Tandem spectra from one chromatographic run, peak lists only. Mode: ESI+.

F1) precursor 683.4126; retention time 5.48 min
mz	relative abundance
177.0682	41
207.0817	100
208.0848	9
253.1257	4
283.1398	91
284.1426	13
301.1492	4
337.1512	4
381.1737	4
683.4111	19

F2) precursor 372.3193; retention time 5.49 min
mz	relative abundance
83.0539	2
103.0264	3
105.0418	100
106.0457	9
122.0707	23
123.0732	2
148.0548	4
149.1091	2
190.1038	4
372.3193	31

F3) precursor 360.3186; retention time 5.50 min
mz	relative abundance
103.0261	5
105.0420	100
106.0454	6
122.0703	21
177.0677	3
256.2492	4
360.3175	32

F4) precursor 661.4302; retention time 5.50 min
mz	relative abundance
177.0689	99
178.0714	15
207.0812	100
253.1265	30
283.1399	38
553.3442	23
554.3509	11
597.3707	15
629.4025	36
630.4047	13

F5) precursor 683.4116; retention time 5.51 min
mz	relative abundance
177.0696	52
207.0821	100
208.0849	15
259.9585	4
283.1396	65
284.1445	9
329.1844	4
381.1770	5
681.1110	4
683.4160	16

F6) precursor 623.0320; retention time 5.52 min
mz	relative abundance
331.9448	10
393.9649	19
413.9715	11
415.9669	11
455.9833	16
475.9900	19
477.9857	33
540.0042	83
558.0153	27
623.0316	100

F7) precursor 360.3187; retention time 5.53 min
mz	relative abundance
103.0258	4
105.0419	100
106.0455	8
122.0708	20
256.2514	5
360.3188	35

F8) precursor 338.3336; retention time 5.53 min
mz	relative abundance
88.0813	9
121.0750	8
156.1143	10
170.1344	9
184.1500	13
198.1694	9
212.1864	8
254.2345	9
256.2520	17
338.3336	100

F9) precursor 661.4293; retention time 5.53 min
mz	relative abundance
177.0689	100
178.0702	12
207.0821	98
253.1262	22
283.1396	38
521.3221	13
553.3493	24
597.3735	13
629.4027	29
630.4069	9

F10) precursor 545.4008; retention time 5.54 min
mz	relative abundance
177.0685	100
178.0707	7
193.1005	5
207.0828	56
208.0868	6
253.1262	9
283.1432	10
329.1823	5
330.1927	3
437.3205	7

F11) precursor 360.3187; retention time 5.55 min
mz	relative abundance
103.0260	4
105.0419	100
106.0454	8
122.0709	16
256.2498	5
360.3181	24

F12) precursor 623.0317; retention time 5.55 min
mz	relative abundance
393.9646	17
413.9721	11
415.9662	12
455.9833	14
475.9904	16
477.9858	30
540.0046	77
541.0071	9
558.0163	26
623.0317	100

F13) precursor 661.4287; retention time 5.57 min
mz	relative abundance
177.0693	51
207.0821	100
208.0838	13
253.1269	13
259.9593	10
283.1396	56
284.1431	9
386.8656	8
605.3599	15
659.4154	12

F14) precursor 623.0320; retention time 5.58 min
mz	relative abundance
331.9452	8
393.9650	17
413.9704	11
415.9664	10
455.9841	13
475.9900	15
477.9859	30
540.0044	76
558.0146	26
623.0316	100

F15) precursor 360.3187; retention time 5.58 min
mz	relative abundance
103.0253	3
105.0420	100
106.0457	7
122.0705	19
256.2501	5
360.3176	28

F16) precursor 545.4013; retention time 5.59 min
mz	relative abundance
163.0503	18
177.0690	100
178.0727	10
207.0827	74
221.1011	8
223.0804	18
253.1273	13
283.1424	12
349.1881	55
528.4771	14

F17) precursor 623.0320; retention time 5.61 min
mz	relative abundance
393.9644	17
413.9721	11
415.9668	11
455.9828	16
475.9909	15
477.9865	33
540.0042	85
541.0073	10
558.0146	28
623.0320	100

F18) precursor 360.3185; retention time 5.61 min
mz	relative abundance
79.0218	3
103.0256	5
105.0418	100
106.0448	8
122.0706	17
256.2514	4
360.3177	23

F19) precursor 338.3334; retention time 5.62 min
mz	relative abundance
88.0820	21
109.0734	10
142.0991	15
156.1178	21
170.1348	16
184.1510	21
198.1655	9
256.2479	22
268.2497	10
338.3311	100

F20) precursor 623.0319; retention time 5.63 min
mz	relative abundance
393.9651	17
413.9719	10
415.9671	11
455.9830	15
475.9898	17
477.9859	30
540.0040	79
541.0068	9
558.0153	24
623.0314	100

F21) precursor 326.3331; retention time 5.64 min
mz	relative abundance
88.0437	3
102.0625	2
158.1327	1
256.2500	49
257.2530	7
326.3322	100

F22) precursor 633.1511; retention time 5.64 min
mz	relative abundance
177.0686	16
207.0822	22
223.0481	7
283.1393	7
301.0465	7
355.0616	7
356.0616	8
357.0607	16
630.2778	18
633.1499	100

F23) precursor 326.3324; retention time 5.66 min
mz	relative abundance
88.0458	2
102.0629	2
116.0806	1
158.1320	2
186.1673	1
256.2505	52
257.2537	9
326.3326	100

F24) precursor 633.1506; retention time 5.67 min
mz	relative abundance
177.0688	9
207.0813	15
223.0472	9
284.9981	7
301.0480	7
355.0621	9
356.0618	7
357.0606	17
630.2775	15
633.1503	100

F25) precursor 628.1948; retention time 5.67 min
mz	relative abundance
223.0478	48
225.0270	22
284.9983	37
299.0514	42
300.0514	11
355.0611	100
356.0623	31
357.0597	19
359.0208	21
371.0937	21

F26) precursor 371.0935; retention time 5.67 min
mz	relative abundance
73.0135	18
149.0236	16
167.0348	11
266.9866	52
268.9681	29
283.0198	13
284.9981	100
285.9983	22
286.9938	28
299.0519	31

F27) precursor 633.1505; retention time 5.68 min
mz	relative abundance
177.0692	5
207.0820	9
223.0477	8
299.0523	6
301.0490	6
355.0617	9
356.0616	7
357.0597	15
358.0598	5
633.1503	100

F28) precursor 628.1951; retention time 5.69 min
mz	relative abundance
223.0477	48
225.0275	21
281.0392	14
284.9978	34
299.0508	43
355.0616	100
356.0623	35
357.0602	20
359.0208	23
371.0933	19

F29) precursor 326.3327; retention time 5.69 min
mz	relative abundance
88.0448	3
97.0717	1
102.0634	2
116.0810	1
158.1323	2
186.1667	1
256.2501	43
257.2538	6
258.2566	1
326.3321	100

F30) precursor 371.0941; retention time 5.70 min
mz	relative abundance
73.0138	22
149.0227	12
167.0346	12
266.9864	46
268.9673	31
283.0157	11
284.9978	100
285.9984	22
299.0516	40
303.0088	11

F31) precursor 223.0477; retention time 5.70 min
mz	relative abundance
151.0009	7
169.0147	9
190.9820	62
191.9841	9
196.9541	9
207.0145	62
208.9938	100
209.9942	16
210.9914	12
214.9682	6

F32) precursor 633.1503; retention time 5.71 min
mz	relative abundance
223.0476	10
225.0427	6
284.9974	5
286.9963	6
299.0517	6
301.0490	7
355.0617	8
356.0618	8
357.0602	19
633.1503	100

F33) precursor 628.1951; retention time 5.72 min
mz	relative abundance
223.0480	51
225.0278	27
284.9982	35
299.0509	47
300.0508	12
355.0615	100
356.0619	33
357.0587	17
359.0208	23
371.0931	20

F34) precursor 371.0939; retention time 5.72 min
mz	relative abundance
73.0134	24
266.9867	56
267.9864	13
268.9651	31
281.0390	14
283.0185	15
284.9961	100
285.9954	21
286.9928	18
299.0506	54

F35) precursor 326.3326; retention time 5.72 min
mz	relative abundance
88.0446	2
88.0810	1
102.0630	3
144.1161	1
158.1332	3
256.2502	48
257.2539	8
326.3322	100

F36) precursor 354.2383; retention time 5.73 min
mz	relative abundance
73.0139	9
86.9593	26
111.9946	44
118.9899	35
172.0225	7
236.2213	28
254.2332	15
284.9956	9
294.2140	17
354.2385	100

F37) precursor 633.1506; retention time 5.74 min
mz	relative abundance
207.0809	6
223.0478	7
225.0432	7
284.9985	6
301.0487	7
355.0609	9
356.0625	8
357.0596	15
358.0600	6
633.1497	100

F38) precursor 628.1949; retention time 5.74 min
mz	relative abundance
223.0479	53
225.0273	21
281.0397	12
284.9977	37
299.0510	47
355.0619	100
356.0624	35
357.0600	19
359.0206	26
371.0932	19

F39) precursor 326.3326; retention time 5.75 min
mz	relative abundance
71.0510	1
88.0451	1
102.0640	3
130.1007	1
158.1317	2
172.1504	2
256.2500	54
257.2553	8
324.3134	1
326.3326	100

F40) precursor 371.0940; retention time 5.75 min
mz	relative abundance
73.0132	23
91.0254	15
266.9854	40
268.9670	29
281.0392	15
283.0201	19
284.9980	100
285.9982	26
286.9949	16
299.0483	41

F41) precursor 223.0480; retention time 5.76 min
mz	relative abundance
91.0267	7
169.0147	13
189.0030	7
190.9818	56
192.9814	10
207.0147	79
208.0194	10
208.9946	100
209.9955	16
210.9917	16

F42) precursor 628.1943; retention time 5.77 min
mz	relative abundance
223.0476	51
225.0274	26
284.9981	45
299.0515	46
300.0502	15
355.0621	100
356.0623	27
357.0584	16
359.0208	28
371.0933	15

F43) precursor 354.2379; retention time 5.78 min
mz	relative abundance
86.9594	30
88.0815	6
111.9945	43
118.9897	30
170.1350	8
236.2211	13
254.2346	10
294.2131	23
352.3502	13
354.2388	100

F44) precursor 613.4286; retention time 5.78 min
mz	relative abundance
177.0686	93
178.0714	8
207.0818	100
208.0847	11
239.1097	8
283.1389	28
411.2787	10
473.3193	13
505.3480	17
581.4004	13

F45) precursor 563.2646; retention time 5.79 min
mz	relative abundance
327.1245	13
421.2346	8
476.2176	16
477.2233	9
503.2407	58
504.2440	23
525.3284	18
535.2691	100
536.2726	38
563.2643	45

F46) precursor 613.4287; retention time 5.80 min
mz	relative abundance
163.0520	9
177.0686	97
178.0699	9
207.0817	100
208.0838	13
283.1395	24
411.2802	11
473.3190	8
505.3467	19
581.4014	11

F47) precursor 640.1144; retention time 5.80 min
mz	relative abundance
163.0513	6
177.0688	18
207.0821	27
208.0831	8
259.9559	100
260.9598	12
283.1388	10
386.8661	69
403.8932	56
640.1141	27

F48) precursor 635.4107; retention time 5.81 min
mz	relative abundance
177.0684	45
178.0713	5
207.0819	100
208.0842	11
259.9565	9
283.1398	65
284.1433	9
386.8658	6
633.1503	19
635.4108	15

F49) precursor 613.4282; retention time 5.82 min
mz	relative abundance
163.0514	8
177.0686	100
178.0711	9
207.0817	96
208.0841	10
283.1397	24
411.2810	11
473.3200	10
505.3471	17
581.4011	12

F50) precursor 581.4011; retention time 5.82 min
mz	relative abundance
177.0689	61
207.0823	55
411.2806	33
473.3193	21
503.2415	31
505.3459	62
506.3502	18
535.2694	21
579.2612	45
581.4028	100

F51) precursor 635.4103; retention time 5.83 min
mz	relative abundance
177.0689	47
207.0820	100
208.0841	12
253.1276	4
259.9561	5
283.1396	68
284.1429	9
359.1972	4
633.1503	7
635.4106	15

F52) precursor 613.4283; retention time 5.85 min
mz	relative abundance
163.0516	8
177.0687	100
178.0703	10
207.0817	94
208.0842	10
283.1395	23
411.2816	10
473.3200	9
505.3464	16
581.4008	11

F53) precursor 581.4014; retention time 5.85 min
mz	relative abundance
177.0686	49
207.0822	53
411.2799	19
473.3201	25
503.2411	49
504.2436	18
505.3486	54
535.2695	32
579.2592	74
581.4014	100

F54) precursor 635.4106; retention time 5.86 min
mz	relative abundance
177.0684	43
178.0703	4
207.0818	100
208.0837	10
259.9562	6
283.1394	60
284.1419	9
359.1970	5
633.1498	5
635.4107	15

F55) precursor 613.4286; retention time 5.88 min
mz	relative abundance
163.0517	8
177.0685	98
178.0709	9
207.0817	100
208.0846	12
283.1394	26
411.2813	10
473.3194	10
505.3468	19
581.4016	12

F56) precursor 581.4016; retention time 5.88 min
mz	relative abundance
177.0687	16
207.0820	24
411.2805	10
503.2412	60
504.2460	25
505.3487	22
535.2689	49
536.2698	16
579.2593	100
581.4024	40

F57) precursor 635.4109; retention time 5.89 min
mz	relative abundance
177.0688	44
207.0818	100
208.0846	11
253.1272	4
283.1393	64
284.1417	12
359.1951	5
381.1786	4
633.1528	4
635.4104	16

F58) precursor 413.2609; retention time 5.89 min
mz	relative abundance
119.0618	5
121.0746	4
170.9862	11
171.9876	4
188.9984	33
189.9966	4
301.1299	61
302.1351	13
411.3369	6
413.2610	100

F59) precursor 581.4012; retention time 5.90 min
mz	relative abundance
177.0685	17
207.0810	20
411.2809	10
503.2419	71
504.2452	23
505.3459	17
535.2684	46
536.2711	18
579.2609	100
581.4008	32

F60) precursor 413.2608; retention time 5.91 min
mz	relative abundance
105.0423	2
170.9859	9
171.9891	2
181.0643	2
188.9977	16
190.0018	2
301.1303	54
302.1364	8
303.1350	2
413.2603	100

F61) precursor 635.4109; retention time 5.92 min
mz	relative abundance
177.0685	48
178.0715	6
207.0820	100
208.0844	15
253.1266	6
283.1402	64
284.1421	11
359.1953	4
633.1514	13
635.4102	10

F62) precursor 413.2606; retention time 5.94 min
mz	relative abundance
95.0555	3
105.0407	5
119.0600	5
145.0775	3
170.9848	9
188.9962	25
209.0597	2
301.1308	62
302.1342	8
413.2607	100

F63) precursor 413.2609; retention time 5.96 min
mz	relative abundance
105.0421	6
108.0624	3
131.0612	5
144.0618	3
170.9846	12
188.9968	29
301.1301	57
302.1338	8
344.9733	3
413.2603	100

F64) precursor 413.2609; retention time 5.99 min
mz	relative abundance
107.0563	3
135.0919	3
157.0790	3
169.0823	4
170.9852	8
188.9975	17
195.0986	3
301.1302	45
302.1322	8
413.2607	100

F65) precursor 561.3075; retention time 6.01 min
mz	relative abundance
291.1447	31
327.1243	65
328.1273	11
329.1230	17
489.3525	27
490.3536	8
525.3300	100
526.3336	30
527.3281	30
561.3060	12

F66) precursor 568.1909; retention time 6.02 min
mz	relative abundance
223.0477	32
225.0271	21
237.0644	100
238.0652	20
281.0386	24
284.9977	25
299.0511	73
300.0520	21
355.0616	54
356.0623	15

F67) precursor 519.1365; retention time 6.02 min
mz	relative abundance
147.0429	15
149.0225	30
167.0345	31
281.0389	31
299.0510	100
300.0508	23
344.9665	25
419.3184	15
516.4094	14
517.4164	14

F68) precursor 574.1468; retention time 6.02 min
mz	relative abundance
95.0565	8
97.0730	9
111.0895	15
238.0660	9
239.0634	8
249.0674	9
251.0650	7
300.0527	7
301.0477	7
574.1461	100

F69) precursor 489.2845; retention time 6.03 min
mz	relative abundance
219.1189	3
255.0978	3
417.3281	60
418.3323	13
453.3062	100
454.3066	27
455.3036	28
456.3052	4
487.3690	6
489.2856	4

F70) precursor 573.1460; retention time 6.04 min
mz	relative abundance
97.0729	7
237.0649	19
238.0644	8
239.0636	14
249.0670	11
299.0521	11
300.0526	8
301.0496	17
357.0610	13
573.1449	100

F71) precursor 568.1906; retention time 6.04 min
mz	relative abundance
223.0479	34
225.0269	22
237.0647	100
238.0659	21
281.0394	25
284.9978	31
299.0513	88
300.0518	27
355.0619	62
356.0630	20

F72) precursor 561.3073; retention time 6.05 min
mz	relative abundance
291.1467	11
327.1244	59
328.1270	11
329.1223	16
489.3530	8
525.3290	100
526.3333	30
527.3276	29
528.3297	7
561.3035	4

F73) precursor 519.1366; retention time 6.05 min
mz	relative abundance
149.0221	30
167.0351	30
281.0401	29
299.0508	100
300.0522	31
311.2080	13
322.2262	17
344.9669	25
419.3189	52
517.4183	17

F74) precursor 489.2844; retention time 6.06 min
mz	relative abundance
255.0979	8
291.1800	5
377.1804	5
417.3279	55
418.3306	14
453.3062	100
454.3087	23
455.3026	31
486.3595	10
487.3752	11

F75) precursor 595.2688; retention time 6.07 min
mz	relative abundance
325.1085	73
327.1055	16
361.0868	32
363.0845	21
523.3150	66
524.3195	15
525.3124	19
559.2911	100
560.2935	32
561.2885	65

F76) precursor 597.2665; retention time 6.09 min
mz	relative abundance
325.1084	83
327.1064	24
361.0874	44
363.0841	22
523.3144	64
524.3168	23
525.3120	22
559.2913	100
560.2928	32
561.2889	63

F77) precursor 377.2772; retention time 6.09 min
mz	relative abundance
93.0404	40
105.0421	72
119.0594	80
131.0609	51
133.0774	100
143.0611	46
145.0780	75
147.0934	41
157.0794	84
159.0957	98

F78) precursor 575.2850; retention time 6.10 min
mz	relative abundance
69.0359	21
83.0541	33
97.0724	56
111.0899	51
125.1072	23
177.0683	23
231.0546	38
233.0526	22
249.0667	100
251.0644	57

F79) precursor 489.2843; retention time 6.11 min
mz	relative abundance
265.0499	15
321.1147	17
377.1782	27
417.3283	16
453.3064	100
454.3118	30
455.3046	25
486.3589	74
487.3625	55
487.4072	30

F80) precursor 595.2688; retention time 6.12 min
mz	relative abundance
325.1086	83
327.1067	18
361.0864	40
363.0833	19
523.3138	67
524.3170	19
525.3105	14
559.2907	100
560.2944	34
561.2872	59

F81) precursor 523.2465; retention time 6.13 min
mz	relative abundance
293.1617	6
420.3216	6
451.2905	100
452.2931	23
453.2888	28
487.2677	53
488.2714	13
489.2662	29
491.3683	7
521.3923	6

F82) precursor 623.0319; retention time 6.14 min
mz	relative abundance
331.9450	13
393.9644	19
413.9718	14
415.9673	12
455.9828	19
475.9897	19
477.9857	35
540.0042	90
558.0153	30
623.0317	100

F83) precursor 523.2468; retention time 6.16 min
mz	relative abundance
253.0827	6
293.1612	8
451.2905	100
452.2950	17
453.2886	30
487.2670	52
488.2697	13
489.2641	21
491.3641	12
521.3900	7

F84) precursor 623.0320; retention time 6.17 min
mz	relative abundance
393.9645	17
413.9714	12
415.9671	12
455.9837	16
475.9897	18
477.9861	32
540.0043	85
541.0070	10
558.0153	28
623.0311	100

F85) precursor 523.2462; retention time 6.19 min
mz	relative abundance
83.0536	14
293.1620	18
451.2906	100
452.2933	30
453.2940	30
487.2688	51
488.2689	15
489.2687	47
491.3629	16
521.3979	16

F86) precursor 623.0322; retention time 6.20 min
mz	relative abundance
393.9644	20
413.9710	12
415.9668	12
455.9839	17
475.9901	21
477.9858	33
540.0045	87
541.0064	10
558.0155	28
623.0316	100

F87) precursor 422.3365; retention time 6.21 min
mz	relative abundance
114.1006	4
198.0741	56
199.0766	8
310.2058	100
311.2097	19
312.1830	3
312.2133	3
422.3367	29

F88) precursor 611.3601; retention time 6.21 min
mz	relative abundance
207.0835	4
539.4020	9
540.4091	3
575.3843	100
576.3860	37
577.3817	34
578.3815	6
608.4163	7
609.3420	4
611.3568	4

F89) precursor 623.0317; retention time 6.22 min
mz	relative abundance
331.9446	11
393.9637	19
413.9719	12
415.9670	11
455.9831	17
475.9903	19
477.9855	33
540.0045	84
558.0156	28
623.0320	100

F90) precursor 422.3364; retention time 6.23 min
mz	relative abundance
105.0399	2
114.1008	4
123.0155	2
149.0022	3
198.0739	42
199.0773	8
310.2068	100
311.2095	18
312.2097	3
422.3358	28

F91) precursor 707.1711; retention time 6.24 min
mz	relative abundance
223.0485	8
284.9966	6
299.0526	6
301.0511	7
355.0612	9
356.0634	9
357.0607	14
361.0170	6
431.0811	7
707.1707	100

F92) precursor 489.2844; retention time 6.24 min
mz	relative abundance
293.1978	15
375.2014	12
417.3281	100
418.3271	16
453.3082	63
454.3102	19
455.3047	19
487.3533	13
487.4070	57
489.2805	13

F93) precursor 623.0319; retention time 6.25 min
mz	relative abundance
331.9456	11
393.9641	20
413.9714	13
415.9667	12
455.9829	18
475.9905	20
477.9855	34
540.0041	90
558.0154	27
623.0312	100

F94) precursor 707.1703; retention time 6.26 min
mz	relative abundance
223.0486	6
299.0525	6
301.0476	5
355.0616	11
356.0618	10
357.0602	15
359.0219	5
361.0187	7
431.0837	4
707.1692	100

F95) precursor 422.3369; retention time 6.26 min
mz	relative abundance
148.9998	6
198.0738	58
199.0794	7
310.2067	100
311.2095	21
312.2143	5
422.3378	29

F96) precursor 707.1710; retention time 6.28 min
mz	relative abundance
223.0478	8
299.0512	7
300.0505	6
301.0489	7
355.0627	12
356.0634	10
357.0614	15
359.0209	5
361.0207	8
707.1705	100

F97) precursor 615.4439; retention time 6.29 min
mz	relative abundance
163.0518	13
177.0688	94
178.0710	8
207.0817	100
208.0836	11
239.1105	12
253.1268	7
283.1393	27
284.1436	3
507.3612	4

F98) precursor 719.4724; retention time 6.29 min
mz	relative abundance
177.0704	4
207.0816	4
283.2152	4
467.2581	11
468.2569	4
493.2737	5
716.7076	10
717.5165	4
717.7126	6
719.4733	100

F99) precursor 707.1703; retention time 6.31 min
mz	relative abundance
223.0481	6
299.0515	7
300.0534	5
301.0487	5
355.0619	10
356.0612	8
357.0598	16
358.0604	6
361.0184	5
707.1700	100

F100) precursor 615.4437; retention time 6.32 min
mz	relative abundance
163.0516	13
177.0686	90
178.0706	8
207.0816	100
208.0844	9
239.1101	16
253.1269	7
283.1401	24
284.1422	4
507.3623	3

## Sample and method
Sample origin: Moorena bouillonii
Mass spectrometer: impact HD
Sample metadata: extract: dichloromethane-methanol (2:1); shrimp association: nonshrimp; material: cyanobacterial biomass; setting: Solomon Islands
Dataset: Moorena bouillonii extracts
Tags: Cyanobacterium, Moorena bouillonii
